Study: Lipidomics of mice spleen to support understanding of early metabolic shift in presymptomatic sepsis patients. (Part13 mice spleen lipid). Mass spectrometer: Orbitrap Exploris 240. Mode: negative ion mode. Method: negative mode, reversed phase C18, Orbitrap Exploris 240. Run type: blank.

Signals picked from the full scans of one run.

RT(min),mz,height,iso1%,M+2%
2.31,784.766,2.1e4,-,-
2.33,616.839,2.6e4,-,-
2.33,577.085,2.4e4,-,-
2.33,212.882,2.1e4,-,-
2.34,201.822,3.6e4,-,-
2.35,774.039,2.9e4,-,-
2.35,210.884,2.4e4,-,-
2.38,608.060,4.8e4,42,-
2.38,755.115,2.9e4,-,-
2.38,644.850,2.1e4,-,-
2.38,505.137,2.1e4,-,-
2.39,615.955,4.2e4,-,-
2.39,625.984,2.3e4,-,-
2.40,420.068,2.3e4,-,-
2.41,592.837,2.6e4,-,-
2.41,457.879,2.2e4,-,-
2.42,565.282,2.8e4,-,-
2.42,334.939,2.2e4,-,-
2.42,234.912,2.1e4,-,-
2.43,309.174,2.4e4,-,-
2.45,222.811,2.3e4,-,-
2.46,208.936,2.4e4,-,-
2.47,225.798,4.0e4,-,-
2.47,650.791,3.0e4,-,-
2.47,352.854,3.0e4,-,-
2.47,618.786,2.2e4,-,-
2.49,506.131,2.3e4,-,-
2.54,505.802,2.9e4,-,-
2.54,227.796,2.5e4,-,-
2.54,280.905,2.4e4,-,-
2.54,687.773,2.4e4,-,-
2.54,420.841,2.3e4,-,-
2.54,507.801,2.1e4,-,-
2.56,644.788,2.3e4,-,-
2.57,716.778,2.5e4,-,-
2.59,607.059,3.5e4,-,-
2.59,774.743,2.3e4,-,-
2.61,267.848,2.9e4,-,-
2.65,224.803,2.4e4,-,-
2.65,762.774,2.1e4,-,-
2.66,456.132,3.2e4,-,-
2.66,326.904,2.4e4,-,-
2.68,211.831,2.3e4,-,-
2.69,501.859,2.6e4,-,-
2.69,258.819,2.4e4,-,-
2.70,362.934,2.5e4,-,-
2.73,244.849,2.3e4,-,-
2.75,326.755,2.4e4,-,-
2.77,384.160,2.3e4,-,-
2.80,381.279,3.7e4,-,-
2.80,706.758,2.4e4,-,-
2.80,392.870,2.1e4,-,-
2.83,644.787,2.6e4,-,-
2.83,440.909,2.3e4,-,-
2.84,212.911,2.8e4,-,-
2.89,722.795,3.1e4,-,-
2.89,391.872,2.3e4,-,-
2.90,453.842,2.5e4,-,-
2.92,757.024,5.1e4,46,68
2.92,769.995,5.0e4,72,-
2.92,732.023,3.0e4,-,-
2.92,794.030,2.5e4,-,-
2.93,793.110,3.5e4,-,-
2.93,656.159,2.9e4,-,-
2.93,769.131,2.6e4,-,-
2.93,210.943,2.3e4,-,-
2.93,320.875,2.1e4,-,-
2.94,220.986,2.5e4,-,-
2.94,306.909,2.4e4,-,-
2.94,304.902,2.1e4,-,-
2.95,655.160,2.4e4,-,-
2.95,234.912,2.4e4,-,-
2.95,212.954,2.4e4,-,-
2.95,344.864,2.2e4,-,-
2.98,528.864,2.3e4,-,-
2.98,656.806,2.2e4,-,-
2.99,576.802,2.9e4,-,-
2.99,441.893,2.3e4,-,-
3.01,482.166,4.4e4,-,-
3.01,460.875,2.6e4,-,-
3.02,306.919,2.5e4,-,-
3.02,518.141,2.2e4,-,-
3.03,428.100,4.0e4,-,-
3.03,473.852,2.1e4,-,-
3.04,426.103,5.6e4,-,-
3.04,467.190,5.1e4,-,-
3.04,374.132,3.2e4,-,-
3.04,476.085,3.0e4,-,-
3.04,417.207,2.6e4,-,-
3.04,482.810,2.2e4,-,-
3.05,355.158,3.0e4,-,-
3.07,457.879,2.6e4,-,-
3.08,253.960,2.5e4,-,-
3.08,336.931,2.4e4,-,-
3.10,379.156,2.4e4,-,-
3.11,465.247,3.0e4,-,-
3.11,460.857,2.4e4,-,-
3.13,458.129,5.5e4,-,-
3.13,277.821,5.5e4,-,-
3.13,211.831,5.5e4,-,-
3.13,466.160,5.0e4,-,-
3.13,410.812,5.0e4,-,-
3.13,359.973,4.7e4,-,-
3.13,323.997,4.7e4,-,-
3.13,273.918,4.6e4,-,-
3.13,238.858,4.6e4,-,-
3.13,574.176,4.4e4,-,-
3.13,666.060,4.4e4,-,-
3.13,303.913,4.3e4,-,-
3.13,265.887,4.2e4,-,-
3.13,506.132,4.2e4,-,-
3.13,544.184,4.1e4,-,-
3.13,210.884,4.1e4,-,-
3.13,445.109,4.0e4,-,-
3.13,500.141,3.6e4,-,-
3.13,309.895,3.3e4,-,-
3.13,329.085,3.1e4,-,-
3.13,305.900,3.0e4,-,-
3.13,618.786,2.9e4,-,-
3.13,359.871,2.8e4,-,-
3.13,447.106,2.7e4,-,-
3.13,564.148,2.3e4,-,-
3.15,541.149,5.4e4,-,-
3.15,473.270,3.4e4,-,-
3.15,628.805,2.7e4,-,-
3.15,362.934,2.4e4,-,-
3.15,318.937,2.3e4,-,-
3.16,544.139,2.5e4,-,-
3.17,712.774,2.6e4,-,-
3.17,302.899,2.2e4,-,-
3.18,576.802,2.7e4,-,-
3.20,515.115,3.4e4,-,-
3.20,635.091,2.9e4,-,-
3.21,774.808,2.2e4,-,-
3.23,665.138,2.6e4,-,-
3.24,273.918,2.1e4,-,-
3.26,300.004,2.2e4,-,-
3.27,238.871,2.8e4,-,-
3.29,829.134,3.6e4,-,-
3.29,272.959,2.5e4,-,-
3.30,441.892,2.1e4,-,-
3.31,258.916,2.6e4,-,-
3.32,208.936,2.3e4,-,-
3.32,211.831,2.2e4,-,-
3.35,622.856,2.4e4,-,-
3.35,393.172,2.3e4,-,-
3.38,681.943,2.7e4,-,-
3.38,238.932,2.6e4,-,-
3.38,526.849,2.1e4,-,-
3.43,384.875,3.0e4,-,-
3.43,379.156,2.3e4,-,-
3.44,254.917,2.4e4,-,-
3.45,328.904,2.2e4,-,-
3.47,355.158,3.2e4,-,-
3.49,473.851,2.2e4,-,-
3.50,420.841,2.6e4,-,-
3.50,250.980,2.6e4,-,-
3.50,284.950,2.3e4,-,-
3.50,495.844,2.2e4,-,-
3.50,314.853,2.1e4,-,-
3.51,367.906,2.7e4,-,-
3.53,517.112,2.5e4,-,-
3.53,491.360,2.2e4,-,-
3.54,566.146,2.1e4,-,-
3.55,696.793,2.4e4,-,-
3.56,326.904,2.6e4,-,-
3.56,201.822,2.1e4,-,-
3.58,681.078,2.9e4,-,-
3.60,327.921,2.9e4,-,-
3.62,576.802,2.8e4,-,-
3.62,324.942,2.4e4,-,-
3.63,432.857,2.7e4,-,-
3.63,603.809,2.1e4,-,-
3.64,495.845,2.9e4,-,-
3.64,297.003,2.8e4,-,-
3.65,201.848,2.4e4,-,-
3.66,309.174,2.9e4,-,-
3.71,535.289,3.2e4,-,-
3.72,608.331,2.1e4,-,-
3.73,395.908,3.4e4,-,-
3.73,441.892,2.2e4,-,-
3.74,313.078,5.5e4,-,-
3.74,829.095,4.9e4,57,-
3.74,719.148,4.5e4,-,-
3.74,239.060,3.7e4,-,-
3.74,721.146,3.5e4,-,-
3.74,720.149,3.5e4,-,-
3.74,619.787,2.8e4,-,-
3.74,712.837,2.6e4,-,-
3.75,867.126,2.9e4,-,-
3.75,392.870,2.3e4,-,-
3.76,828.095,4.2e4,-,-
3.76,391.887,3.4e4,-,-
3.76,362.939,2.9e4,-,-
3.76,806.041,2.8e4,-,-
3.77,712.773,2.1e4,-,-
3.79,576.803,3.1e4,-,-
3.80,201.822,2.3e4,-,-
3.82,328.904,2.2e4,-,-
3.83,634.821,2.6e4,-,-
3.83,566.146,2.5e4,-,-
3.83,320.849,2.1e4,-,-
3.86,506.133,2.4e4,-,-
3.86,381.859,2.1e4,-,-
3.88,618.785,2.4e4,-,-
3.89,526.849,2.5e4,-,-
3.90,280.941,2.6e4,-,-
3.92,234.912,2.8e4,-,-
3.92,648.788,2.2e4,-,-
3.93,517.112,2.3e4,-,-
3.94,334.939,2.3e4,-,-
3.94,396.891,2.2e4,-,-
3.95,565.281,4.0e4,-,-
3.96,352.854,4.7e4,-,-
3.99,432.857,2.8e4,-,-
3.99,500.140,2.3e4,-,-
3.99,606.196,2.2e4,-,-
3.99,219.950,2.1e4,-,-
4.00,541.839,2.5e4,-,-
4.01,203.060,2.5e4,-,-
4.01,258.819,2.4e4,-,-
4.02,495.221,3.6e4,-,-
4.02,402.163,2.8e4,-,-
4.02,293.179,2.4e4,-,-
4.02,525.866,2.2e4,-,-
4.03,454.134,5.5e4,35,-
4.03,412.192,5.3e4,-,-
4.03,582.881,2.3e4,-,-
4.03,384.195,2.2e4,-,-
4.03,445.239,2.2e4,-,-
4.04,383.189,4.9e4,-,-
4.04,291.200,2.7e4,-,-
4.04,459.859,2.5e4,-,-
4.04,355.158,2.4e4,-,-
4.06,608.331,2.5e4,-,-
4.06,391.031,2.4e4,-,-
4.07,359.973,2.5e4,-,-
4.07,608.193,2.4e4,-,-
4.07,244.849,2.3e4,-,-
4.07,587.836,2.1e4,-,-
4.09,722.795,3.1e4,-,-
4.11,774.809,2.1e4,-,-
4.12,250.847,2.2e4,-,-
4.13,709.109,4.1e4,-,-
4.13,514.833,2.3e4,-,-
4.13,564.829,2.3e4,-,-
4.14,711.109,2.1e4,-,-
4.15,739.157,3.0e4,-,-
4.15,660.825,2.5e4,-,-
4.17,436.877,2.8e4,-,-
4.19,656.807,2.6e4,-,-
4.19,544.839,2.2e4,-,-
4.19,439.888,2.1e4,-,-
4.20,393.171,2.4e4,-,-
4.22,246.965,2.1e4,-,-
4.23,309.895,2.6e4,-,-
4.26,293.179,3.5e4,-,-
4.26,225.002,2.6e4,-,-
4.26,514.833,2.4e4,-,-
4.26,774.808,2.4e4,-,-
4.27,644.788,2.5e4,-,-
4.28,696.793,2.7e4,-,-
4.28,522.195,2.6e4,-,-
4.28,606.195,2.6e4,-,-
4.28,455.141,2.1e4,-,-
4.28,355.158,2.1e4,-,-
4.28,258.916,2.1e4,-,-
4.29,576.175,2.5e4,-,-
4.30,618.221,3.2e4,-,-
4.30,305.900,2.2e4,-,-
4.31,420.842,5.5e4,-,-
4.31,361.889,5.0e4,-,-
4.31,227.796,4.1e4,-,-
4.31,262.857,3.2e4,-,-
4.31,550.798,3.0e4,-,-
4.31,306.909,2.2e4,-,-
4.32,305.215,2.5e4,-,-
4.32,334.939,2.4e4,-,-
4.32,514.164,2.3e4,-,-
4.34,755.962,3.3e4,-,-
4.36,753.964,2.9e4,-,-
4.37,501.859,2.7e4,-,-
4.37,777.019,2.3e4,-,-
4.37,397.889,2.1e4,-,-
4.38,644.787,2.8e4,-,-
4.39,202.940,3.1e4,-,-
4.39,756.961,2.5e4,-,-
4.39,757.959,2.3e4,-,-
4.39,362.940,2.3e4,-,-
4.39,354.913,2.1e4,-,-
4.40,359.973,2.7e4,-,-
4.40,299.905,2.7e4,-,-
4.41,758.096,2.9e4,-,-
4.41,515.115,2.7e4,-,-
4.41,318.937,2.4e4,-,-
4.41,236.759,2.2e4,-,-
4.41,379.156,2.1e4,-,-
4.42,302.899,2.5e4,-,-
4.43,460.875,2.7e4,-,-
4.43,201.941,2.5e4,-,-
4.43,500.140,2.3e4,-,-
4.43,336.931,2.2e4,-,-
4.45,254.917,2.7e4,-,-
4.45,522.195,2.7e4,-,-
4.45,323.997,2.4e4,-,-
4.45,560.886,2.2e4,-,-
4.45,482.811,2.1e4,-,-
4.46,395.908,2.6e4,-,-
4.46,291.884,2.5e4,-,-
4.48,412.192,2.4e4,-,-
4.48,687.774,2.4e4,-,-
4.49,410.898,2.2e4,-,-
4.50,441.892,2.6e4,-,-
4.51,564.344,5.1e4,-,-
4.51,656.808,2.9e4,-,-
4.54,203.060,2.1e4,-,-
4.55,564.148,2.1e4,-,-
4.57,265.887,2.7e4,-,-
4.58,238.932,2.1e4,-,-
4.59,439.887,2.5e4,-,-
4.59,304.903,2.3e4,-,-
4.60,525.866,2.5e4,-,-
4.60,299.905,2.1e4,-,-
4.60,506.133,2.1e4,-,-
4.61,255.770,3.1e4,-,-
4.61,328.904,2.4e4,-,-
4.61,223.848,2.2e4,-,-
4.62,284.950,2.7e4,-,-
4.62,201.822,2.1e4,-,-
4.62,253.960,2.1e4,-,-
4.64,211.949,2.5e4,-,-
4.64,566.284,2.3e4,-,-
4.65,309.174,2.8e4,-,-
4.65,275.906,2.5e4,-,-
4.65,258.952,2.1e4,-,-
4.66,280.905,2.9e4,-,-
4.66,576.175,2.4e4,-,-
4.69,222.028,2.4e4,-,-
4.70,250.980,2.5e4,-,-
4.70,625.804,2.3e4,-,-
4.70,354.913,2.2e4,-,-
4.70,233.155,2.1e4,-,-
4.72,272.959,2.8e4,-,-
4.72,227.796,2.6e4,-,-
4.72,514.164,2.5e4,-,-
4.72,291.884,2.3e4,-,-
4.73,618.786,2.9e4,-,-
4.73,246.853,2.1e4,-,-
4.74,460.876,2.7e4,-,-
4.74,229.881,2.2e4,-,-
4.74,257.957,2.1e4,-,-
4.75,918.032,5.3e4,82,-
4.75,214.783,3.0e4,-,-
4.75,904.113,2.7e4,-,-
4.76,793.166,4.0e4,61,84
4.76,902.114,3.4e4,-,-
4.76,905.062,3.0e4,-,-
4.76,928.067,2.7e4,-,-
4.76,218.982,2.5e4,-,-
4.76,203.941,2.3e4,-,-
4.78,907.060,4.2e4,-,-
4.78,223.028,3.3e4,-,-
4.78,328.880,2.8e4,-,-
4.78,206.967,2.7e4,-,-
4.78,410.899,2.5e4,-,-
4.78,528.864,2.4e4,-,-
4.78,465.247,2.1e4,-,-
4.79,525.866,2.3e4,-,-
4.81,309.895,3.2e4,-,-
4.81,421.841,3.1e4,-,-
4.81,634.822,2.3e4,-,-
4.82,436.877,2.5e4,-,-
4.83,535.289,2.2e4,-,-
4.84,208.936,2.9e4,-,-
4.84,305.900,2.3e4,-,-
4.84,391.872,2.1e4,-,-
4.88,298.156,2.4e4,-,-
4.88,243.947,2.3e4,-,-
4.89,774.808,2.7e4,-,-
4.89,514.833,2.6e4,-,-
4.90,221.850,2.1e4,-,-
4.94,608.193,2.5e4,-,-
4.94,370.886,2.5e4,-,-
4.95,660.824,2.9e4,-,-
4.95,712.774,2.7e4,-,-
4.95,564.148,2.3e4,-,-
4.95,517.113,2.2e4,-,-
4.97,201.822,2.4e4,-,-
4.98,514.893,3.1e4,-,-
4.98,243.947,2.2e4,-,-
4.98,206.942,2.1e4,-,-
4.99,576.174,2.1e4,-,-
5.01,202.940,3.3e4,-,-
5.01,696.794,2.2e4,-,-
5.02,306.909,2.3e4,-,-
5.02,280.941,2.1e4,-,-
5.03,541.840,2.8e4,-,-
5.03,258.952,2.2e4,-,-
5.04,343.910,2.4e4,-,-
5.07,622.857,3.0e4,-,-
